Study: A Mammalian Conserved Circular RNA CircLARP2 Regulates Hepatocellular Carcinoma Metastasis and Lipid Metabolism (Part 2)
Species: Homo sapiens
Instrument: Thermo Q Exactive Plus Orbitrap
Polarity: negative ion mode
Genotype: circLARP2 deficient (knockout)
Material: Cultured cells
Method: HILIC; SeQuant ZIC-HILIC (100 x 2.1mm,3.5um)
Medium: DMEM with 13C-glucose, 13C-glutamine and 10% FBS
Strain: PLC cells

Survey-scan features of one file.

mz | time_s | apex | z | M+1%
118.030 | 30 | 3.2e5 | - | -
130.983 | 32 | 6.3e5 | 1 | 13
304.908 | 32 | 5.8e5 | 1 | 18
288.936 | 32 | 3.2e5 | 1 | 12
275.906 | 32 | 2.7e5 | 1 | 15
294.880 | 32 | 2.3e5 | 1 | 18
147.921 | 32 | 1.8e5 | - | -
310.857 | 32 | 1.5e5 | - | -
320.886 | 32 | 5.1e5 | 1 | 6
146.961 | 32 | 3.7e5 | - | -
149.937 | 32 | 2.8e5 | - | -
272.959 | 32 | 2.4e5 | 1 | 20
168.836 | 33 | 9.7e5 | - | -
134.875 | 33 | 3.2e5 | - | -
164.927 | 33 | 2.5e5 | - | -
159.979 | 33 | 2.4e5 | 1 | 16
148.949 | 33 | 2.0e5 | - | -
136.872 | 33 | 4.0e5 | - | -
472.833 | 33 | 2.1e5 | - | -
134.865 | 33 | 1.0e6 | - | -
226.966 | 33 | 9.6e5 | - | -
294.953 | 33 | 7.0e5 | - | -
242.943 | 33 | 5.3e5 | - | -
136.863 | 33 | 4.0e5 | - | -
443.830 | 33 | 3.4e5 | - | -
193.926 | 33 | 2.3e5 | - | -
192.929 | 33 | 2.1e5 | - | -
198.922 | 33 | 1.9e5 | - | -
261.914 | 33 | 1.6e5 | - | -
362.941 | 34 | 7.1e5 | 1 | 16
365.888 | 34 | 6.1e5 | - | -
397.888 | 34 | 4.4e5 | - | -
378.918 | 34 | 4.2e5 | - | -
402.885 | 34 | 3.3e5 | - | -
310.931 | 34 | 3.2e5 | - | -
371.900 | 34 | 3.1e5 | - | -
514.893 | 34 | 2.8e5 | - | -
433.875 | 34 | 2.8e5 | - | -
582.881 | 34 | 2.6e5 | - | -
446.905 | 34 | 2.4e5 | - | -
430.928 | 34 | 2.3e5 | - | -
297.900 | 34 | 2.3e5 | - | -
329.901 | 34 | 2.3e5 | - | -
404.881 | 34 | 2.1e5 | - | -
334.911 | 34 | 1.8e5 | - | -
650.868 | 34 | 1.7e5 | - | -
530.865 | 34 | 9.2e5 | - | -
666.840 | 34 | 8.5e5 | - | -
734.827 | 34 | 5.9e5 | - | -
392.895 | 34 | 3.2e5 | - | -
439.888 | 34 | 2.5e5 | - | -
254.916 | 34 | 2.0e5 | - | -
569.850 | 34 | 1.7e5 | - | -
600.855 | 34 | 1.6e5 | - | -
967.804 | 34 | 3.6e5 | - | -
831.832 | 34 | 3.1e5 | - | -
923.821 | 34 | 3.1e5 | - | -
870.802 | 34 | 2.2e5 | - | -
966.800 | 34 | 2.2e5 | - | -
975.792 | 34 | 2.0e5 | - | -
682.814 | 34 | 1.8e5 | - | -
787.846 | 34 | 4.2e5 | - | -
889.827 | 34 | 3.7e5 | - | -
691.380 | 34 | 3.7e5 | - | -
957.814 | 34 | 3.5e5 | - | -
899.820 | 34 | 2.8e5 | - | -
991.810 | 34 | 2.2e5 | - | -
410.864 | 34 | 1.9e5 | - | -
822.840 | 34 | 1.7e5 | - | -
986.790 | 35 | 1.0e6 | - | -
725.374 | 35 | 9.5e5 | - | -
843.329 | 35 | 8.2e5 | 2 | 75
802.815 | 35 | 4.1e5 | - | -
865.825 | 35 | 3.9e5 | - | -
863.819 | 35 | 3.5e5 | - | -
897.813 | 35 | 3.1e5 | - | -
987.291 | 35 | 3.1e5 | - | -
748.833 | 35 | 2.9e5 | - | -
931.808 | 35 | 2.5e5 | - | -
918.804 | 35 | 9.8e5 | - | -
997.323 | 35 | 8.7e5 | 2 | 90
979.303 | 35 | 7.7e5 | 2 | 94
816.821 | 35 | 7.7e5 | - | -
911.317 | 35 | 7.1e5 | 2 | 93
733.360 | 35 | 7.0e5 | 2 | 101
945.310 | 35 | 6.5e5 | 2 | 166
664.872 | 35 | 4.3e5 | - | -
690.833 | 35 | 4.2e5 | - | -
699.367 | 35 | 3.6e5 | - | -
851.316 | 35 | 3.1e5 | 2 | 86
809.336 | 35 | 9.9e5 | 1 | 26
877.324 | 35 | 9.4e5 | 2 | 155
706.852 | 35 | 5.5e5 | - | -
775.342 | 35 | 5.2e5 | 2 | 120
416.883 | 35 | 4.9e5 | - | -
953.298 | 35 | 4.8e5 | - | -
741.348 | 35 | 4.0e5 | - | -
772.797 | 35 | 3.8e5 | - | -
855.833 | 35 | 3.7e5 | 1 | 73
885.310 | 35 | 3.6e5 | 2 | 57
196.947 | 35 | 3.5e5 | - | -
128.959 | 35 | 2.9e5 | - | -
348.895 | 35 | 2.5e5 | - | -
929.920 | 35 | 1.0e6 | - | -
537.969 | 35 | 7.3e5 | - | -
122.985 | 36 | 9.2e5 | - | -
716.842 | 36 | 9.0e5 | - | -
648.854 | 36 | 8.9e5 | - | -
458.868 | 36 | 8.2e5 | - | -
798.805 | 36 | 6.8e5 | - | -
469.982 | 36 | 5.4e5 | - | -
596.840 | 36 | 4.5e5 | - | -
179.056 | 36 | 9.1e5 | - | -
172.041 | 36 | 8.9e5 | - | -
188.021 | 36 | 8.4e5 | - | -
276.024 | 36 | 6.0e5 | - | -
260.998 | 36 | 2.2e5 | - | -
170.034 | 36 | 4.9e5 | - | -
357.931 | 36 | 4.8e5 | - | -
215.984 | 36 | 4.7e5 | - | -
336.788 | 36 | 4.5e5 | - | -
325.951 | 36 | 4.1e5 | - | -
117.049 | 36 | 2.8e5 | - | -
347.096 | 36 | 9.7e5 | - | -
128.035 | 36 | 9.6e5 | - | -
135.040 | 36 | 9.5e5 | - | -
154.062 | 36 | 9.3e5 | - | -
369.078 | 36 | 9.2e5 | - | -
453.864 | 36 | 9.0e5 | - | -
282.778 | 36 | 8.8e5 | - | -
265.996 | 36 | 8.5e5 | - | -
242.080 | 36 | 8.2e5 | - | -
287.958 | 36 | 8.2e5 | - | -
288.952 | 36 | 7.7e5 | - | -
225.986 | 36 | 7.6e5 | - | -
472.028 | 36 | 7.6e5 | - | -
204.004 | 36 | 7.0e5 | - | -
231.996 | 36 | 6.9e5 | - | -
304.936 | 36 | 6.8e5 | - | -
145.062 | 36 | 6.7e5 | - | -
210.015 | 36 | 6.6e5 | - | -
295.082 | 36 | 6.4e5 | - | -
414.069 | 36 | 6.3e5 | - | -
221.060 | 36 | 6.3e5 | - | -
323.107 | 36 | 6.0e5 | - | -
194.002 | 36 | 6.0e5 | - | -
289.955 | 36 | 5.9e5 | - | -
132.030 | 36 | 5.8e5 | - | -
350.914 | 36 | 5.8e5 | - | -
474.025 | 36 | 5.8e5 | - | -
292.956 | 36 | 5.5e5 | - | -
248.053 | 36 | 5.4e5 | - | -
226.001 | 36 | 5.2e5 | - | -
292.072 | 36 | 4.7e5 | - | -
267.993 | 36 | 4.6e5 | - | -
183.963 | 36 | 4.6e5 | - | -
208.008 | 36 | 4.5e5 | - | -
130.062 | 36 | 4.4e5 | - | -
529.987 | 36 | 4.4e5 | - | -
226.989 | 36 | 4.4e5 | - | -
138.860 | 36 | 4.0e5 | - | -
517.018 | 36 | 4.0e5 | - | -
243.042 | 36 | 3.8e5 | - | -
229.990 | 36 | 3.8e5 | - | -
170.833 | 36 | 3.7e5 | - | -
324.111 | 36 | 3.6e5 | - | -
205.008 | 36 | 3.5e5 | - | -
333.952 | 36 | 3.4e5 | - | -
474.061 | 36 | 3.4e5 | - | -
152.059 | 36 | 3.4e5 | - | -
335.950 | 36 | 3.4e5 | - | -
102.056 | 36 | 3.4e5 | - | -
272.007 | 36 | 3.3e5 | - | -
346.093 | 36 | 3.3e5 | - | -
459.060 | 36 | 3.1e5 | - | -
487.119 | 36 | 3.1e5 | - | -
280.141 | 36 | 3.0e5 | - | -
275.017 | 36 | 2.8e5 | - | -
334.128 | 36 | 2.6e5 | - | -
450.046 | 36 | 2.6e5 | - | -
168.836 | 36 | 2.6e5 | - | -
222.063 | 36 | 2.6e5 | - | -
206.001 | 36 | 2.5e5 | - | -
366.068 | 36 | 2.4e5 | - | -
417.887 | 36 | 2.3e5 | - | -
126.003 | 36 | 2.3e5 | - | -
484.996 | 36 | 2.2e5 | - | -
275.994 | 36 | 2.1e5 | - | -
154.027 | 36 | 2.1e5 | - | -
310.095 | 36 | 2.1e5 | - | -
277.991 | 36 | 2.0e5 | - | -
195.999 | 36 | 1.9e5 | - | -
461.057 | 36 | 1.9e5 | - | -
258.038 | 36 | 1.5e5 | - | -
409.031 | 37 | 9.0e5 | - | -
104.063 | 37 | 8.6e5 | - | -
251.063 | 37 | 7.5e5 | - | -
153.067 | 37 | 7.1e5 | - | -
452.079 | 37 | 5.9e5 | 1 | 35
245.043 | 37 | 5.2e5 | - | -
108.902 | 37 | 5.2e5 | - | -
201.071 | 37 | 4.8e5 | - | -
110.899 | 37 | 4.2e5 | - | -
240.002 | 37 | 3.5e5 | - | -
129.038 | 37 | 3.2e5 | - | -
298.059 | 37 | 3.1e5 | - | -
466.990 | 37 | 2.9e5 | - | -
248.974 | 37 | 2.6e5 | - | -
211.986 | 37 | 2.3e5 | - | -
296.038 | 37 | 2.2e5 | - | -
451.075 | 37 | 2.0e5 | - | -
170.057 | 37 | 2.0e5 | - | -
330.996 | 37 | 1.7e5 | - | -
262.079 | 37 | 7.3e5 | - | -
410.034 | 37 | 6.7e5 | - | -
404.014 | 37 | 3.8e5 | - | -
411.027 | 37 | 3.5e5 | - | -
322.044 | 37 | 3.5e5 | - | -
297.079 | 37 | 3.1e5 | - | -
184.038 | 37 | 2.6e5 | - | -
467.993 | 37 | 2.6e5 | - | -
182.043 | 37 | 2.5e5 | - | -
142.051 | 37 | 2.4e5 | - | -
264.076 | 37 | 2.2e5 | - | -
531.103 | 37 | 2.0e5 | - | -
412.031 | 37 | 1.9e5 | - | -
294.069 | 37 | 1.7e5 | - | -
258.056 | 37 | 3.7e5 | - | -
139.984 | 37 | 2.8e5 | - | -
730.094 | 37 | 2.3e5 | 1 | 69
425.081 | 37 | 1.7e5 | - | -
266.083 | 37 | 4.6e5 | - | -
258.066 | 37 | 2.6e5 | - | -
157.036 | 37 | 1.5e5 | - | -
139.043 | 38 | 3.7e5 | - | -
284.138 | 38 | 3.5e5 | - | -
428.090 | 38 | 3.2e5 | - | -
708.111 | 38 | 2.8e5 | - | -
119.947 | 38 | 2.0e5 | - | -
317.128 | 38 | 1.5e5 | - | -
330.071 | 38 | 9.5e5 | - | -
308.098 | 38 | 5.1e5 | - | -
236.040 | 38 | 4.5e5 | - | -
285.122 | 38 | 3.6e5 | - | -
389.014 | 38 | 3.4e5 | - | -
429.094 | 38 | 3.3e5 | - | -
586.064 | 38 | 2.0e5 | - | -
427.087 | 38 | 2.0e5 | - | -
672.135 | 38 | 1.9e5 | - | -
311.108 | 38 | 1.8e5 | - | -
280.061 | 38 | 1.5e5 | - | -
550.087 | 38 | 6.0e5 | 1 | 49
168.066 | 38 | 5.8e5 | - | -
329.068 | 38 | 4.1e5 | - | -
545.070 | 38 | 3.3e5 | - | -
328.064 | 38 | 2.5e5 | - | -
199.037 | 38 | 2.3e5 | - | -
327.061 | 38 | 2.2e5 | - | -
294.050 | 38 | 1.8e5 | - | -
159.059 | 38 | 1.5e5 | - | -
348.062 | 39 | 9.7e5 | - | -
177.070 | 39 | 9.6e5 | - | -
179.077 | 39 | 8.8e5 | - | -
307.083 | 39 | 7.6e5 | - | -
249.082 | 39 | 5.9e5 | - | -
308.086 | 39 | 5.0e5 | - | -
171.006 | 39 | 5.0e5 | - | -
167.021 | 39 | 4.9e5 | - | -
175.063 | 39 | 4.2e5 | - | -
284.046 | 39 | 3.8e5 | - | -
302.066 | 39 | 3.2e5 | - | -
202.802 | 39 | 3.1e5 | - | -
176.067 | 39 | 3.0e5 | - | -
703.095 | 39 | 2.3e5 | - | -
309.089 | 39 | 2.3e5 | - | -
306.060 | 39 | 2.2e5 | - | -
552.094 | 39 | 2.2e5 | - | -
187.072 | 39 | 2.2e5 | - | -
547.077 | 39 | 2.0e5 | - | -
310.083 | 39 | 1.7e5 | - | -
168.944 | 39 | 1.6e5 | - | -
191.086 | 39 | 1.5e5 | - | -
269.080 | 39 | 8.9e5 | - | -
309.070 | 39 | 7.7e5 | - | -
323.028 | 39 | 7.4e5 | - | -
225.110 | 39 | 6.1e5 | - | -
279.039 | 39 | 6.0e5 | 1 | 26
250.085 | 39 | 5.3e5 | - | -
286.053 | 39 | 4.6e5 | - | -
110.985 | 39 | 4.5e5 | - | -
151.026 | 39 | 4.5e5 | - | -
283.052 | 39 | 4.3e5 | - | -
248.079 | 39 | 4.1e5 | - | -
310.064 | 39 | 3.8e5 | - | -
173.056 | 39 | 3.8e5 | - | -
303.050 | 39 | 3.7e5 | - | -
281.045 | 39 | 3.3e5 | - | -
246.072 | 39 | 2.9e5 | - | -
309.080 | 39 | 2.8e5 | - | -
222.099 | 39 | 2.3e5 | - | -
217.119 | 39 | 2.2e5 | - | -
311.067 | 39 | 2.2e5 | - | -
617.165 | 39 | 2.2e5 | - | -
641.153 | 39 | 1.9e5 | - | -
280.035 | 39 | 1.6e5 | - | -
709.115 | 39 | 1.6e5 | - | -
275.100 | 39 | 9.9e5 | 1 | 27
119.017 | 39 | 9.7e5 | - | -
282.049 | 39 | 8.5e5 | - | -
288.059 | 39 | 7.8e5 | - | -
174.016 | 39 | 7.6e5 | - | -
138.041 | 39 | 5.8e5 | - | -
622.182 | 39 | 5.7e5 | - | -
133.014 | 39 | 4.8e5 | - | -
265.042 | 39 | 4.2e5 | - | -
310.073 | 39 | 3.8e5 | - | -
325.035 | 39 | 3.8e5 | - | -
305.057 | 39 | 2.6e5 | - | -
117.010 | 39 | 2.5e5 | - | -
300.049 | 39 | 2.2e5 | - | -
243.062 | 39 | 2.2e5 | - | -
319.135 | 39 | 2.2e5 | - | -
115.003 | 39 | 1.9e5 | - | -
308.076 | 39 | 1.7e5 | - | -
216.018 | 39 | 1.7e5 | - | -
548.080 | 39 | 1.7e5 | - | -
132.057 | 39 | 1.7e5 | - | -
182.058 | 39 | 1.6e5 | - | -
114.030 | 39 | 7.5e5 | - | -
619.172 | 39 | 7.4e5 | - | -
368.071 | 39 | 4.4e5 | - | -
134.017 | 39 | 3.3e5 | - | -
118.014 | 39 | 2.7e5 | - | -
113.026 | 39 | 2.4e5 | - | -
152.029 | 39 | 2.2e5 | - | -
116.035 | 39 | 2.1e5 | - | -
334.063 | 39 | 2.0e5 | - | -
343.083 | 39 | 1.6e5 | - | -
153.032 | 39 | 1.6e5 | - | -
221.903 | 39 | 1.6e5 | - | -
262.032 | 39 | 1.5e5 | - | -
259.022 | 40 | 8.3e5 | - | -
327.042 | 40 | 7.2e5 | - | -
296.056 | 40 | 3.7e5 | - | -
111.020 | 40 | 3.0e5 | - | -
156.925 | 40 | 2.6e5 | - | -
324.032 | 40 | 2.5e5 | - | -
616.161 | 40 | 2.4e5 | - | -
643.160 | 40 | 2.2e5 | 1 | 58
307.063 | 40 | 2.0e5 | - | -
132.048 | 40 | 6.8e5 | - | -
623.185 | 40 | 6.8e5 | 1 | 24
620.175 | 40 | 6.7e5 | - | -
618.168 | 40 | 4.7e5 | - | -
133.061 | 40 | 2.8e5 | - | -
159.845 | 40 | 2.0e5 | - | -
365.061 | 40 | 1.6e5 | - | -
161.849 | 40 | 9.3e5 | - | -
152.046 | 40 | 6.1e5 | - | -
170.847 | 40 | 2.6e5 | - | -
168.850 | 40 | 2.4e5 | - | -
150.040 | 40 | 1.6e5 | - | -
116.928 | 40 | 6.5e5 | - | -
154.898 | 40 | 5.6e5 | - | -
234.028 | 40 | 4.3e5 | - | -
195.080 | 40 | 4.1e5 | - | -
187.861 | 40 | 3.5e5 | - | -
126.031 | 40 | 2.9e5 | - | -
144.869 | 40 | 2.3e5 | - | -
189.858 | 40 | 2.3e5 | - | -
352.057 | 40 | 2.1e5 | - | -
168.949 | 40 | 2.0e5 | - | -
174.861 | 40 | 1.6e5 | - | -
298.883 | 40 | 1.5e5 | - | -
154.928 | 41 | 4.9e5 | - | -
130.051 | 41 | 2.5e5 | - | -
253.843 | 41 | 2.3e5 | - | -
255.840 | 41 | 2.3e5 | - | -
168.832 | 41 | 1.7e5 | - | -
101.024 | 41 | 1.6e5 | - | -
119.035 | 41 | 1.7e5 | - | -
150.886 | 41 | 2.9e5 | - | -
179.842 | 41 | 6.7e5 | - | -
156.895 | 41 | 4.3e5 | - | -
152.883 | 41 | 3.0e5 | - | -
146.867 | 41 | 2.1e5 | - | -
211.831 | 41 | 1.9e5 | - | -
165.844 | 42 | 3.6e5 | - | -
113.024 | 42 | 2.1e5 | - | -
441.681 | 42 | 1.9e5 | - | -
177.844 | 42 | 6.0e5 | - | -
203.844 | 42 | 2.3e5 | - | -
164.927 | 42 | 2.0e5 | - | -
346.670 | 42 | 1.7e5 | - | -
367.067 | 42 | 6.2e5 | - | -
120.066 | 43 | 4.4e5 | - | -
126.953 | 43 | 2.6e5 | - | -
362.051 | 43 | 2.9e5 | - | -
221.834 | 44 | 2.0e5 | - | -
439.684 | 44 | 1.6e5 | - | -
